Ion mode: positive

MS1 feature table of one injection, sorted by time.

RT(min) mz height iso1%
3.33 651.057 1.6e4 -
3.33 939.848 1.6e4 -
3.33 939.738 1.2e4 -
3.33 651.214 1.1e4 -
3.33 779.614 7.8e3 -
3.33 940.299 7.5e3 -
3.33 857.464 7.3e3 -
3.33 769.705 7.0e3 -
3.33 714.810 6.6e3 -
3.33 705.645 5.5e3 -
3.33 591.644 5.5e3 88
3.33 779.792 5.2e3 -
3.34 769.341 3.3e4 -
3.34 650.979 1.7e4 -
3.34 939.959 1.7e4 -
3.34 651.132 1.5e4 -
3.34 830.592 9.1e3 -
3.34 651.287 6.3e3 -
3.34 767.013 5.1e3 -
3.34 705.224 3.6e4 -
3.34 705.396 2.2e4 -
3.34 705.559 9.2e3 -
3.34 766.856 9.0e3 -
3.34 715.511 5.5e3 -
3.34 849.967 4.7e3 -
3.34 846.570 4.4e3 -
3.35 467.301 7.5e3 47
3.35 576.372 6.5e3 29
3.35 858.405 5.1e3 -
3.35 469.778 4.5e3 48
3.35 750.462 2.4e4 32
3.35 240.150 1.7e4 -
3.35 772.437 7.2e3 -
3.35 592.368 5.1e3 31
3.36 536.280 2.4e4 57
3.36 940.073 1.5e4 -
3.36 276.038 1.0e4 -
3.36 939.626 7.0e3 -
3.36 254.060 6.0e3 -
3.36 849.863 4.5e3 -
3.36 276.041 1.1e4 -
3.36 769.609 7.8e3 -
3.36 940.292 7.0e3 -
3.37 940.183 1.1e4 -
3.37 594.545 6.8e3 -
3.37 594.298 5.7e3 91
3.37 940.409 5.3e3 -
3.37 942.393 9.3e3 87
3.37 641.245 5.1e3 89
3.38 489.313 9.9e3 49
3.38 491.793 5.4e3 -
3.39 922.394 6.5e3 106
3.39 755.238 6.1e3 -
3.39 998.747 5.7e3 -
3.39 726.915 5.0e3 -
3.39 830.357 1.2e4 -
3.39 933.239 9.9e3 -
3.39 755.059 9.9e3 -
3.39 830.664 8.6e3 -
3.39 922.619 7.9e3 -
3.39 922.507 7.3e3 -
3.39 239.966 6.5e3 -
3.39 655.955 5.9e3 -
3.39 819.692 5.2e3 -
3.40 991.441 1.4e4 -
3.40 411.192 1.2e4 19
3.40 991.559 8.1e3 -
3.40 881.335 7.9e3 -
3.40 656.156 5.6e3 -
3.40 692.134 5.3e3 -
3.41 425.396 4.3e4 -
3.41 991.313 1.9e4 -
3.41 933.058 1.5e4 -
3.41 429.185 1.1e4 -
3.41 871.349 7.9e3 35
3.41 922.835 5.3e3 -
3.41 991.686 4.7e3 -
3.41 463.141 4.5e3 -
3.41 881.446 5.3e3 -
3.42 932.944 1.4e4 -
3.42 511.326 9.9e3 46
3.42 513.804 5.4e3 51
3.42 991.378 1.5e4 -
3.42 387.136 6.0e3 -
3.43 203.063 1.1e4 13
3.43 388.192 5.4e3 47
3.43 805.388 6.8e3 -
3.43 805.191 6.6e3 -
3.43 805.588 6.4e3 -
3.43 805.785 4.9e3 -
3.43 842.594 4.9e3 -
3.44 805.181 5.8e3 -
3.44 637.868 4.5e3 49
3.45 411.170 2.0e4 18
3.45 533.341 1.1e4 50
3.45 535.815 5.8e3 55
3.45 433.150 4.9e3 -
3.46 638.354 5.7e3 -
3.46 241.114 6.1e3 -
3.47 555.353 1.2e4 59
3.47 750.461 8.8e3 36
3.47 329.187 8.2e3 -
3.47 557.829 6.5e3 53
3.47 904.580 5.2e3 -
3.47 573.279 4.5e3 67
3.48 775.429 9.6e3 -
3.48 834.920 7.2e3 -
3.48 775.574 6.9e3 -
3.48 723.931 5.9e3 -
3.48 904.414 5.5e3 -
3.48 229.139 5.1e3 -
3.48 304.246 7.1e3 -
3.50 577.365 1.3e4 51
3.50 579.843 6.2e3 59
3.50 331.210 8.6e3 -
3.52 198.940 1.4e4 -
3.52 194.153 9.8e3 -
3.52 231.908 9.6e3 -
3.52 101.950 8.3e3 -
3.52 151.035 7.4e3 -
3.52 280.098 5.9e3 -
3.52 273.955 5.0e3 -
3.52 239.966 7.3e3 -
3.53 599.381 1.2e4 60
3.53 601.854 5.8e3 58
3.54 171.148 5.0e4 9
3.54 193.131 5.5e3 -
3.55 712.046 1.8e4 128
3.55 623.872 4.8e3 69
3.55 621.391 1.1e4 65
3.55 215.092 4.4e3 -
3.56 678.576 1.4e4 -
3.56 847.962 1.0e4 65
3.56 678.972 8.5e3 -
3.56 678.373 8.1e3 -
3.56 847.712 6.3e3 163
3.56 760.580 4.6e3 -
3.56 678.571 1.2e4 -
3.56 678.771 1.1e4 -
3.56 648.767 5.8e3 65
3.56 679.174 4.7e3 -
3.57 779.734 7.2e3 -
3.57 780.068 4.7e3 -
3.57 359.142 2.4e4 19
3.57 643.404 1.0e4 63
3.58 645.884 4.6e3 68
3.60 373.158 2.9e4 19
3.60 272.933 8.3e3 -
3.60 665.918 6.4e3 -
3.60 667.894 4.4e3 70
3.60 695.881 3.9e4 74
3.60 476.908 2.2e4 72
3.60 706.872 1.8e4 71
3.60 714.855 1.7e4 77
3.60 613.342 1.2e4 62
3.60 291.207 1.0e4 -
3.60 725.842 5.3e3 70
3.60 489.556 4.5e3 92
3.61 371.265 6.1e3 -
3.61 236.168 5.7e3 -
3.62 742.431 5.0e3 36
3.62 720.453 1.3e4 35
3.62 430.330 1.2e4 30
3.62 149.059 1.1e4 -
3.62 687.432 9.3e3 66
3.62 118.065 7.8e3 -
3.62 464.299 5.1e3 74
3.62 689.907 4.8e3 57
3.62 465.950 4.6e3 -
3.62 199.131 4.5e3 -
3.63 255.945 1.3e4 -
3.63 576.371 5.8e3 30
3.63 646.576 3.5e4 42
3.63 646.324 2.3e4 115
3.63 141.000 6.8e3 -
3.63 656.060 5.2e3 -
3.63 525.052 5.0e3 -
3.64 81.521 1.2e4 -
3.64 861.428 8.8e3 150
3.64 478.976 7.6e3 76
3.64 480.625 6.0e3 77
3.64 709.446 8.7e3 75
3.64 736.399 8.3e3 -
3.64 736.651 7.3e3 -
3.64 736.149 4.4e3 -
3.65 703.574 9.3e3 44
3.65 788.932 6.2e3 48
3.65 789.184 5.6e3 -
3.65 198.185 3.2e4 14
3.65 331.203 6.6e3 -
3.66 495.300 6.8e3 72
3.66 493.649 9.1e3 73
3.66 731.457 7.7e3 76
3.66 760.580 6.7e3 -
3.68 737.403 1.4e4 -
3.68 884.681 1.2e4 -
3.68 737.235 1.1e4 98
3.68 884.881 1.1e4 -
3.68 508.326 1.1e4 75
3.68 884.479 1.0e4 18
3.68 509.975 8.2e3 74
3.68 737.735 7.9e3 -
3.68 753.471 7.7e3 33
3.68 558.366 7.7e3 -
3.68 885.080 7.3e3 -
3.68 580.346 5.1e3 -
3.69 775.484 7.0e3 84
3.69 218.151 4.5e3 -
3.70 523.000 1.2e4 82
3.70 524.653 9.3e3 -
3.70 124.086 5.3e3 -
3.71 82.014 4.9e3 -
3.71 593.332 4.4e3 -
3.72 537.676 1.4e4 75
3.72 539.325 9.9e3 76
3.72 797.493 6.3e3 87
3.72 532.000 4.7e3 64
3.72 857.797 4.7e3 -
3.73 595.348 6.6e3 39
3.73 591.318 5.5e3 -
3.73 552.353 1.4e4 87
3.73 554.003 1.1e4 78
3.73 819.511 6.3e3 71
3.74 272.200 1.5e4 17
3.74 231.907 5.0e3 -
3.75 567.028 1.5e4 75
3.75 568.679 1.1e4 74
3.75 337.226 8.6e3 -
3.75 841.521 5.3e3 75
3.76 326.085 8.3e3 -
3.76 837.655 4.8e3 -
3.76 208.943 4.7e3 -
3.76 581.703 1.5e4 91
3.76 583.354 1.0e4 99
3.76 853.460 4.8e3 -
3.77 279.092 7.3e3 -
3.77 773.162 4.9e3 63
3.77 761.913 3.7e4 -
3.77 914.092 3.2e4 -
3.77 914.295 2.9e4 -
3.77 761.744 2.8e4 108
3.77 913.890 2.4e4 24
3.77 762.248 2.0e4 -
3.77 914.495 2.0e4 -
3.77 914.696 1.2e4 -
3.77 913.692 9.9e3 -
3.77 197.173 9.9e3 -
3.77 768.238 7.8e3 -
3.77 768.070 6.9e3 -
3.77 762.579 6.3e3 -
3.77 921.881 6.1e3 -
3.77 921.680 5.7e3 -
3.77 398.761 5.6e3 -
3.77 921.477 5.6e3 -
3.78 596.377 1.4e4 88
3.78 761.585 1.4e4 52
3.78 598.029 9.1e3 92
3.78 885.549 4.7e3 78
3.78 342.264 1.6e4 -
3.78 759.570 5.9e3 -
3.79 142.976 2.9e4 -
3.79 385.147 1.4e4 16
3.79 130.967 2.0e4 -
3.79 611.055 1.4e4 88
3.79 612.705 9.0e3 86
3.80 158.960 6.4e3 -
3.80 165.046 6.2e3 -
3.81 625.730 1.3e4 89
3.81 627.380 8.1e3 87
3.81 272.936 7.2e3 -
3.82 232.927 6.7e3 -
3.82 204.174 4.5e3 -
3.82 780.550 4.4e3 -
3.82 720.452 2.0e4 33
3.82 742.434 1.7e4 33
3.82 640.405 1.2e4 92
3.82 844.249 7.3e3 -
3.82 642.059 7.3e3 103
3.82 844.453 5.6e3 -
3.82 486.055 4.6e3 47
3.83 844.052 5.7e3 -
3.83 676.797 5.5e3 64
3.83 497.057 5.2e3 58
3.84 655.081 1.0e4 96
3.84 656.732 6.5e3 93
3.84 495.817 5.0e3 -
3.84 496.070 4.8e3 -
3.84 748.447 8.6e3 -
3.85 669.756 9.3e3 29
3.85 508.063 6.9e3 52
3.85 671.408 6.0e3 102
3.85 507.077 5.8e3 -
3.85 670.426 5.5e3 -
3.85 506.826 5.4e3 68
3.85 236.999 4.7e3 -
3.86 519.320 6.8e3 -
3.86 518.084 6.7e3 -
3.86 517.833 6.4e3 60
3.86 866.872 4.9e3 -
3.86 716.456 4.6e4 33
3.86 558.363 4.6e4 25
3.86 522.342 1.8e4 25
3.86 734.960 1.1e4 -
3.86 772.426 1.1e4 37
3.86 698.446 8.7e3 -
3.86 684.431 8.3e3 109
3.86 519.069 7.1e3 61
3.86 399.769 5.3e3 -
3.86 686.081 5.3e3 101
3.86 576.617 4.5e3 -
3.87 540.350 1.3e4 -
3.87 528.838 8.6e3 61
3.87 529.090 8.6e3 -
3.87 530.326 8.6e3 -
3.87 699.107 7.8e3 144
3.87 700.760 6.2e3 89
3.88 530.073 7.5e3 -
3.88 540.097 9.8e3 -
3.88 541.336 9.3e3 -
3.88 713.779 7.6e3 91
3.89 541.085 8.8e3 61
3.89 539.849 8.4e3 -
3.89 784.583 6.9e3 56
3.89 715.434 5.1e3 -
3.89 542.326 4.5e3 -
3.90 552.342 1.0e4 -
3.90 551.104 1.0e4 -
3.90 552.090 9.9e3 57
3.90 550.853 9.7e3 64
3.90 728.456 6.5e3 111
3.90 553.582 5.1e3 -
3.90 553.336 4.8e3 -
3.90 730.109 4.7e3 96
3.90 561.857 1.1e4 78
3.90 780.545 4.7e3 -
3.91 562.110 1.2e4 -
3.91 563.346 1.2e4 -
3.91 563.098 1.0e4 -
3.91 743.132 6.5e3 118
3.91 564.337 5.0e3 -
3.91 401.152 1.8e4 22
3.91 758.567 1.4e4 -
3.91 757.808 5.8e3 121
3.91 744.785 5.2e3 100
3.92 573.117 1.6e4 -
3.92 574.353 1.4e4 -
3.92 574.101 1.2e4 78
3.92 572.865 1.1e4 78
3.92 786.598 7.8e3 -
3.92 575.599 6.5e3 -
3.92 575.344 5.9e3 -
3.92 759.459 4.9e3 -
3.92 573.618 4.6e3 -
3.92 568.862 4.6e3 -
3.93 773.160 4.4e3 -
3.93 584.123 1.6e4 -
3.93 585.360 1.4e4 -
3.93 585.111 1.2e4 64
3.93 583.871 1.1e4 83
3.93 772.822 9.1e3 -
3.93 586.349 5.1e3 -
3.93 584.623 4.4e3 -
3.94 579.865 4.5e3 -
3.94 595.129 1.9e4 -
3.94 594.879 1.6e4 70
3.94 596.367 1.6e4 -
3.94 596.117 1.4e4 76
3.94 787.156 6.6e3 104
3.94 597.609 6.4e3 -
3.94 595.630 6.3e3 -
3.94 590.872 4.9e3 -
3.94 596.868 4.6e3 -
3.95 606.135 1.9e4 -
3.95 760.582 1.6e4 -
3.95 607.121 1.4e4 91
3.95 597.363 6.6e3 63
3.95 785.589 5.4e3 -
3.95 803.480 4.9e3 101
3.95 607.373 1.9e4 -
3.95 605.886 1.6e4 82
3.95 801.831 7.8e3 101
3.95 782.566 6.8e3 52
3.95 608.365 6.6e3 -
3.95 606.638 6.2e3 -
3.95 601.878 5.4e3 -
3.95 607.874 5.3e3 -
3.95 780.551 5.2e3 -
3.95 800.417 4.4e3 -
3.96 618.881 6.2e3 -
3.96 617.142 2.3e4 -
3.96 618.382 2.2e4 -
3.96 618.131 1.8e4 75
3.96 616.890 1.7e4 94
3.96 619.626 9.8e3 -
3.96 619.368 7.6e3 -
3.96 617.644 7.1e3 -
3.96 816.507 6.5e3 137
3.96 619.879 5.7e3 -
3.96 612.882 5.1e3 -
3.96 498.110 4.6e3 -
